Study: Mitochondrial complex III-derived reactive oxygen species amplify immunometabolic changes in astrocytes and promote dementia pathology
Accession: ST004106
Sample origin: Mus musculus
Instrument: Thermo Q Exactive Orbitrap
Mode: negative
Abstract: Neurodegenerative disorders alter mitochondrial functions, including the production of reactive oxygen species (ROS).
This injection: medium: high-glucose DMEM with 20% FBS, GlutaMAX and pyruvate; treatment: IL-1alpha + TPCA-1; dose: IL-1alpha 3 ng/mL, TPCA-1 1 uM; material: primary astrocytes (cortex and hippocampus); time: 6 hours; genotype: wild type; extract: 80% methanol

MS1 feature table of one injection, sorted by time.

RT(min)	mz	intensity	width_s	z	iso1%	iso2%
15.68	237.871	6.5e4	21	-	-	-
15.68	234.872	6.2e4	19	-	-	-
15.68	482.980	5.0e4	32	-	-	-
15.68	460.998	4.4e4	28	-	-	-
15.68	181.947	3.5e4	91	-	-	-
15.68	159.965	3.3e4	57	-	-	-
15.68	162.041	3.2e4	106	-	-	-
15.68	458.947	3.0e4	70	-	-	-
15.70	238.870	8.2e4	19	-	-	-
15.70	162.893	4.9e4	16	-	-	-
15.70	134.018	2.8e4	10	-	-	-
15.70	308.057	2.8e4	171	-	-	-
15.70	160.892	2.6e4	18	-	-	-
15.70	197.057	2.5e4	70	-	-	-
15.72	243.075	2.0e5	24	-	-	-
15.72	325.065	1.2e5	30	1	21	-
15.72	145.105	5.9e4	9	-	-	-
15.72	411.150	5.1e4	18	-	-	-
15.72	242.873	4.2e4	23	-	-	-
15.72	96.973	2.9e4	19	-	-	-
15.74	146.046	1.8e5	75	-	-	-
15.74	132.030	1.3e5	82	-	-	-
15.74	215.033	1.0e5	14	-	-	-
15.74	363.021	1.0e5	25	-	-	-
15.74	175.025	7.9e4	16	-	-	-
15.74	325.161	6.2e4	4	-	-	-
15.74	232.902	4.7e4	78	-	-	-
15.74	436.840	3.1e4	27	-	-	-
15.74	531.108	2.9e4	16	-	-	-
15.77	289.010	2.4e5	15	2	21	-
15.77	601.010	1.4e5	16	-	-	-
15.77	185.090	8.1e4	20	-	-	-
15.77	373.194	6.1e4	15	-	-	-
15.77	281.031	4.1e4	21	-	-	-
15.77	309.104	3.4e4	24	-	-	-
15.77	137.987	3.4e4	159	-	-	-
15.77	720.967	3.2e4	14	-	-	-
15.77	343.035	3.0e4	29	-	-	-
15.77	229.080	2.8e4	18	-	-	-
15.77	188.056	2.5e4	108	-	-	-
15.79	287.110	2.0e5	27	1	16	15
15.79	402.995	1.3e5	16	-	-	-
15.79	146.095	1.1e5	20	-	-	-
15.79	698.987	8.0e4	15	-	-	-
15.79	369.113	4.9e4	29	-	-	-
15.79	622.991	4.1e4	15	-	-	-
15.79	433.144	3.3e4	18	-	-	-
15.79	169.098	2.9e4	130	-	-	-
15.79	504.976	2.7e4	21	-	-	-
15.79	130.023	2.5e4	24	-	-	-
15.81	319.063	2.4e5	25	1	10	-
15.81	385.016	1.3e5	24	-	-	-
15.81	313.186	8.6e4	24	-	-	-
15.81	145.104	8.3e4	20	-	-	-
15.81	145.093	7.5e4	14	-	-	-
15.81	241.086	6.4e4	35	-	-	-
15.81	363.034	2.7e4	21	-	-	-
15.81	274.887	2.6e4	19	-	-	-
15.83	227.101	1.9e5	27	-	-	-
15.83	154.062	8.2e4	74	-	-	-
15.83	126.056	5.4e4	67	-	-	-
15.83	166.054	2.8e4	131	-	-	-
15.85	204.033	1.5e5	25	1	13	-
15.85	237.124	1.1e5	146	-	-	-
15.85	347.060	1.0e5	27	-	-	-
15.87	248.023	3.2e5	21	1	10	-
15.87	209.934	4.4e4	69	-	-	-
15.87	407.068	3.2e4	30	-	-	-
15.89	145.105	5.6e4	18	-	-	-
15.89	238.910	2.5e4	25	-	-	-
15.91	414.850	2.6e4	18	-	-	-
16.00	233.030	1.1e5	15	-	-	-
16.00	135.031	4.4e4	14	-	-	-
16.06	173.095	4.0e4	23	-	-	-
16.08	101.036	2.9e4	169	-	-	-
16.10	191.029	4.3e4	30	-	-	-
16.10	341.191	3.1e4	25	-	-	-
16.10	72.009	2.5e4	116	-	-	-
16.12	135.031	3.4e4	9	-	-	-
16.21	231.063	6.8e4	29	-	-	-
16.21	446.196	2.6e4	16	-	-	-
16.21	277.089	2.5e4	27	-	-	-
16.23	391.040	1.7e5	34	-	-	-
16.23	369.058	1.0e5	32	-	-	-
16.23	353.072	8.9e4	28	1	18	-
16.23	467.034	5.9e4	34	-	-	-
16.23	489.019	5.7e4	33	-	-	-
16.23	211.078	3.9e4	28	-	-	-
16.23	309.037	3.3e4	29	-	-	-
16.23	258.082	3.2e4	23	-	-	-
16.23	435.074	3.1e4	33	-	-	-
16.25	565.153	7.0e4	20	-	-	-
16.25	489.157	4.6e4	23	-	-	-
16.25	511.000	3.7e4	33	-	-	-
16.25	485.026	3.2e4	24	-	-	-
16.27	347.216	2.1e5	19	1	15	-
16.27	369.198	2.0e5	19	1	12	-
16.27	445.193	1.9e5	20	-	-	-
16.27	174.102	1.6e5	23	-	-	-
16.27	209.081	1.1e5	25	-	-	-
